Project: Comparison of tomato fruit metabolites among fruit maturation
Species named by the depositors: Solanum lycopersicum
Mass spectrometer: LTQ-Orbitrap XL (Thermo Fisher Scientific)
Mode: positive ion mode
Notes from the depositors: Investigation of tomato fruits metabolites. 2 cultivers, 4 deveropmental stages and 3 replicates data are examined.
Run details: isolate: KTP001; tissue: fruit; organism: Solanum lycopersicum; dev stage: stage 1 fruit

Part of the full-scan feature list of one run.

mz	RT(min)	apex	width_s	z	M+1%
102.091	18.46	1.2e6	8	-	-
102.091	18.68	1.3e6	8	-	-
102.091	18.84	1.3e6	23	-	-
102.091	19.12	1.3e6	8	-	-
102.091	19.37	1.4e6	28	-	-
102.091	19.66	1.3e6	26	-	-
171.149	19.66	4.5e5	154	-	-
158.003	19.66	3.0e5	228	-	-
102.091	20.25	1.4e6	26	-	-
102.091	20.47	1.5e6	17	-	-
102.091	20.91	1.4e6	17	-	-
457.207	20.97	3.2e5	13	1	21
171.149	21.01	4.2e5	9	-	-
916.490	21.23	3.0e5	11	1	47
295.102	21.34	1.7e6	22	1	13
102.091	21.34	1.5e6	23	-	-
1050.548	21.34	1.1e6	10	1	60
325.113	21.34	8.0e5	12	1	14
576.389	21.34	3.2e5	12	1	33
814.458	21.37	1.4e6	10	1	44
644.320	21.37	8.0e5	10	2	67
652.406	21.37	3.4e5	12	1	36
457.207	21.39	1.0e6	14	1	23
594.400	21.54	3.6e6	11	1	35
534.291	21.54	1.6e6	9	2	52
432.347	21.54	8.7e5	13	1	29
102.091	21.57	1.2e6	14	-	-
457.155	21.57	7.8e5	22	1	18
171.149	21.69	4.7e5	110	-	-
145.050	21.97	4.1e5	9	1	11
594.400	21.99	2.9e6	13	1	33
102.056	21.99	1.1e6	14	-	-
432.347	21.99	1.1e6	12	1	25
325.113	21.99	9.7e5	10	1	14
163.060	21.99	5.7e5	12	1	5
756.453	21.99	3.1e5	9	1	44
918.505	22.01	1.9e7	12	1	51
102.091	22.01	1.4e6	6	-	-
102.168	22.01	6.4e5	12	-	-
102.057	22.03	1.3e6	9	-	-
102.091	22.06	1.4e6	8	-	-
1050.548	22.17	3.1e5	11	1	54
295.102	22.28	3.0e5	18	-	-
610.395	22.31	4.9e5	9	1	39
158.003	22.31	3.1e5	229	-	-
102.091	22.40	1.3e6	11	-	-
102.091	22.56	1.4e6	11	-	-
102.091	22.62	1.4e6	15	-	-
130.050	22.90	3.5e5	277	-	-
102.091	22.93	1.4e6	28	-	-
171.149	22.93	3.9e5	37	-	-
652.405	23.01	4.3e6	9	1	38
295.102	23.01	1.5e6	9	1	13
563.294	23.01	1.2e6	9	2	56
1108.554	23.01	9.7e5	13	1	55
490.353	23.01	7.6e5	9	1	28
325.113	23.01	6.6e5	9	1	12
457.155	23.01	6.5e5	9	1	16
679.297	23.06	5.1e5	11	1	38
102.091	23.12	1.3e6	10	-	-
102.091	23.21	1.3e6	8	-	-
466.265	23.24	5.2e5	13	1	21
130.050	23.24	3.2e5	52	-	-
578.405	23.34	3.1e5	10	1	32
102.091	23.43	1.4e6	27	-	-
636.411	23.62	1.6e6	11	1	36
295.102	23.62	7.0e5	11	1	13
555.296	23.62	6.5e5	9	2	52
474.358	23.62	3.9e5	11	1	31
457.155	23.62	3.0e5	11	1	19
325.113	23.62	3.0e5	11	1	15
130.050	23.93	3.1e5	23	-	-
102.091	24.00	1.4e6	26	-	-
102.091	24.12	1.4e6	11	-	-
102.091	24.37	1.4e6	9	-	-
171.149	24.37	4.6e5	360	-	-
130.050	24.37	3.5e5	185	-	-
102.091	24.56	1.4e6	21	-	-
102.091	24.78	1.2e6	9	-	-
102.091	24.84	1.4e6	17	-	-
634.395	24.84	6.7e5	11	1	37
1090.543	24.84	3.3e5	11	1	64
295.102	24.87	3.2e5	13	1	13
102.091	25.09	1.3e6	17	-	-
388.175	25.12	5.0e5	13	1	21
636.411	25.14	6.0e5	11	1	38
576.389	25.19	3.0e6	12	1	35
1032.537	25.19	2.7e6	10	1	50
525.286	25.19	1.0e6	12	2	49
414.337	25.19	4.7e5	12	1	32
539.301	25.19	3.9e5	12	2	44
195.088	25.22	3.4e5	54	-	-
102.091	25.24	1.2e6	9	-	-
102.091	25.29	1.3e6	23	-	-
163.060	25.42	1.1e6	4	-	-
1092.558	25.44	1.1e7	12	1	58
121.396	25.44	7.5e5	11	-	-
121.507	25.44	4.1e5	11	-	-
810.415	25.44	3.2e5	21	2	96
295.102	25.46	1.1e7	11	1	12
555.296	25.46	8.5e6	11	2	57
474.358	25.46	5.8e6	11	1	33
457.155	25.46	4.3e6	11	1	19
163.060	25.46	1.4e6	9	1	7
259.081	25.46	8.3e5	11	1	9
145.050	25.46	7.2e5	7	1	6
465.756	25.46	6.8e5	11	2	53
798.464	25.46	6.4e5	11	1	45
115.039	25.46	4.4e5	11	-	-
557.774	25.46	3.0e5	12	2	67
318.709	25.46	2.9e5	9	2	35
636.410	25.48	3.1e7	11	1	39
325.113	25.48	5.2e6	12	1	13
569.312	25.48	6.6e5	14	2	61
241.071	25.48	5.9e5	11	1	9
399.735	25.48	5.3e5	11	2	44
930.506	25.48	4.3e5	11	1	46
546.783	25.48	3.7e5	11	2	59
384.730	25.48	3.6e5	11	2	39
487.166	25.51	5.9e5	14	1	18
541.299	25.55	4.4e5	11	2	71
1064.564	25.57	6.4e5	11	1	62
102.091	25.65	1.3e6	6	-	-
102.091	25.75	1.4e6	9	-	-
102.091	25.84	1.3e6	6	-	-
163.060	25.87	6.1e5	4	-	-
902.511	25.87	3.6e5	25	1	50
810.415	25.89	4.6e5	19	2	91
1034.553	25.93	3.1e7	13	1	56
114.951	25.93	2.1e6	9	-	-
115.062	25.93	1.2e6	12	-	-
872.500	25.93	1.0e6	13	1	47
539.301	25.93	2.9e5	13	2	57
578.405	25.95	5.4e7	13	1	36
295.102	25.95	2.1e7	12	1	12
526.293	25.95	1.9e7	12	2	56
416.352	25.95	1.0e7	12	1	30
325.113	25.95	9.5e6	13	1	12
457.155	25.95	9.3e6	13	1	19
163.060	25.95	2.7e6	12	1	6
540.309	25.95	1.8e6	13	2	61
436.754	25.95	1.6e6	12	2	54
259.081	25.95	1.3e6	13	1	13
145.050	25.95	1.2e6	13	1	6
740.458	25.95	1.1e6	13	1	41
370.733	25.95	1.1e6	10	2	37
487.166	25.95	8.9e5	12	1	20
241.071	25.95	8.8e5	12	1	12
517.780	25.95	8.7e5	10	2	56
115.039	25.95	7.9e5	10	-	-
355.727	25.95	5.8e5	13	2	42
127.039	25.95	5.3e5	16	1	7
528.771	25.95	4.7e5	13	2	57
289.706	25.95	4.5e5	13	2	41
1035.055	25.95	3.9e5	9	1	31
710.447	25.95	3.3e5	10	1	35
451.759	25.97	5.6e5	12	2	60
619.208	25.97	5.2e5	13	1	24
1036.559	25.99	5.8e6	13	1	22
578.384	25.99	3.2e5	14	-	-
578.422	26.02	3.4e5	16	1	26
1067.576	26.04	3.1e5	11	2	126
741.442	26.08	1.6e6	11	1	44
1065.547	26.11	7.6e6	11	1	54
579.390	26.11	8.8e5	13	1	34
118.395	26.11	4.8e5	11	-	-
1074.061	26.11	4.0e5	8	2	140
1066.050	26.11	3.0e5	10	1	20
1100.585	26.13	3.1e6	13	1	57
1101.087	26.13	6.8e5	8	1	30
636.411	26.13	4.7e5	10	1	36
102.091	26.18	1.3e6	12	-	-
102.091	26.48	1.2e6	8	-	-
102.091	27.14	1.4e6	53	-	-
130.050	27.36	3.2e5	66	-	-
102.091	27.74	1.3e6	8	-	-
102.091	27.83	1.3e6	8	-	-
102.091	27.90	1.1e6	9	-	-
102.091	28.02	1.3e6	11	-	-
102.091	28.18	1.3e6	19	-	-
102.091	28.37	1.2e6	9	-	-
102.091	28.43	1.2e6	11	-	-
102.091	28.68	1.3e6	23	-	-
102.091	28.94	1.4e6	34	-	-
345.263	29.19	3.1e5	13	1	24
102.091	29.50	1.2e6	9	-	-
244.191	29.63	4.8e5	13	1	15
226.180	29.63	4.0e5	13	1	14
102.091	29.79	1.3e6	23	-	-
102.091	30.11	1.3e6	11	-	-
249.206	30.23	1.3e6	25	1	15
102.091	30.42	1.2e6	15	-	-
102.091	30.48	1.4e6	9	-	-
102.091	30.58	1.3e6	11	-	-
102.091	30.77	1.4e6	19	-	-
130.050	30.86	3.5e5	177	-	-
102.091	30.96	1.2e6	6	-	-
102.091	31.25	1.5e6	27	-	-
158.003	31.25	2.9e5	348	1	6
171.149	31.28	3.9e5	352	-	-
